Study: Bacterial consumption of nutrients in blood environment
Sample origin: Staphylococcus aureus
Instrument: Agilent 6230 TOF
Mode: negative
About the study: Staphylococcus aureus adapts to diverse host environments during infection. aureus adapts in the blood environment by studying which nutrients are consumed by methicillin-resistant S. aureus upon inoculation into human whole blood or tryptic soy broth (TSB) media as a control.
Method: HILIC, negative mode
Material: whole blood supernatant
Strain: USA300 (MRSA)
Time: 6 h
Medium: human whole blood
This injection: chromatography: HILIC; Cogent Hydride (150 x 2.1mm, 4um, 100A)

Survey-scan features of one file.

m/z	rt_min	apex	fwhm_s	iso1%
196.899	2.77	5.3e4	5	-
501.145	2.78	3.7e4	46	-
412.881	2.82	5.7e4	25	-
80.974	2.83	4.8e6	109	-
82.972	2.83	1.6e6	106	-
159.969	2.83	3.0e5	89	5
63.992	2.83	3.4e4	99	-
132.868	2.87	9.2e4	40	-
621.228	2.87	4.2e4	13	-
81.978	2.90	6.5e4	107	-
523.252	2.90	4.7e4	13	-
391.101	2.93	7.8e4	12	18
453.101	2.93	5.0e4	12	18
667.301	2.93	3.6e4	13	39
196.899	2.95	4.2e4	13	-
480.307	2.95	3.9e4	10	29
578.284	2.95	3.7e4	11	32
478.290	3.00	4.0e4	11	29
576.268	3.00	3.4e4	11	34
234.988	3.02	4.7e4	148	-
225.059	3.03	3.9e4	11	-
215.031	3.05	2.1e5	13	8
339.199	3.05	1.4e5	87	24
175.980	3.07	1.2e5	80	-
242.051	3.07	4.6e4	13	-
982.989	3.08	2.8e5	109	-
476.276	3.08	4.6e4	11	-
195.809	3.12	8.1e4	56	-
452.277	3.12	3.5e4	10	28
61.988	3.17	4.7e6	100	-
197.806	3.17	9.9e4	55	-
199.803	3.18	4.8e4	55	-
155.864	3.22	9.7e4	77	-
132.866	3.22	9.1e4	56	-
523.251	3.27	5.5e4	14	28
155.011	3.27	3.6e4	136	-
983.992	3.32	6.0e4	110	-
153.867	3.33	1.4e5	80	-
377.084	3.38	3.7e4	18	-
391.100	3.40	1.1e5	15	18
418.118	3.40	4.5e4	15	16
192.939	3.40	4.1e4	69	-
495.302	3.45	1.7e5	75	-
135.893	3.45	7.5e4	71	-
497.301	3.50	6.8e4	75	34
496.305	3.52	6.2e4	72	-
136.890	3.57	2.4e5	74	-
134.893	3.62	6.3e5	75	-
539.137	3.62	6.9e4	15	22
601.137	3.62	3.5e4	15	24
116.929	3.65	3.4e4	77	-
136.942	3.70	7.7e4	87	-
522.321	3.72	1.0e5	59	37
182.030	3.72	7.4e4	71	-
735.453	3.72	4.5e4	52	-
237.952	3.80	7.1e4	45	-
208.937	3.82	4.2e4	49	-
214.921	3.88	7.6e4	41	-
161.967	3.90	1.0e5	96	9
239.944	3.90	6.2e4	38	-
319.917	3.90	4.6e4	30	-
196.931	3.92	4.4e4	90	-
292.914	3.95	9.7e4	33	-
294.898	3.95	5.5e4	42	-
221.952	3.95	3.9e4	55	-
276.907	3.95	3.6e4	42	-
850.556	3.95	3.5e4	33	52
816.530	4.08	6.1e4	30	51
214.956	4.08	4.6e4	88	-
539.137	4.10	3.6e4	13	20
826.558	4.13	1.3e5	33	49
487.304	4.13	7.0e4	11	29
818.537	4.13	4.1e4	34	-
146.028	4.23	3.6e4	24	-
894.546	4.35	3.6e4	32	55
292.927	4.42	6.8e4	4	-
228.983	4.43	6.4e4	333	-
487.304	4.47	7.0e4	10	28
828.571	4.47	6.5e4	35	46
802.558	4.57	2.1e5	37	49
870.546	4.57	6.0e4	36	55
792.529	4.62	6.0e4	37	-
194.969	4.63	4.8e4	62	-
213.964	4.65	5.9e4	89	-
804.569	4.65	5.0e4	47	37
145.976	4.67	4.0e4	81	-
126.986	4.68	7.3e4	71	-
212.964	4.73	7.6e5	88	-
144.976	4.73	5.6e5	86	-
211.969	4.73	9.5e4	64	-
100.967	4.75	1.0e5	78	-
233.028	4.77	4.2e5	124	10
210.968	4.78	1.2e6	81	-
272.950	4.80	2.2e5	51	14
98.971	4.80	1.6e5	86	-
140.985	4.80	4.1e4	137	-
779.206	4.93	4.3e4	11	31
701.190	4.95	8.1e4	11	27
711.218	4.95	7.3e4	11	31
352.923	5.07	6.5e4	45	20
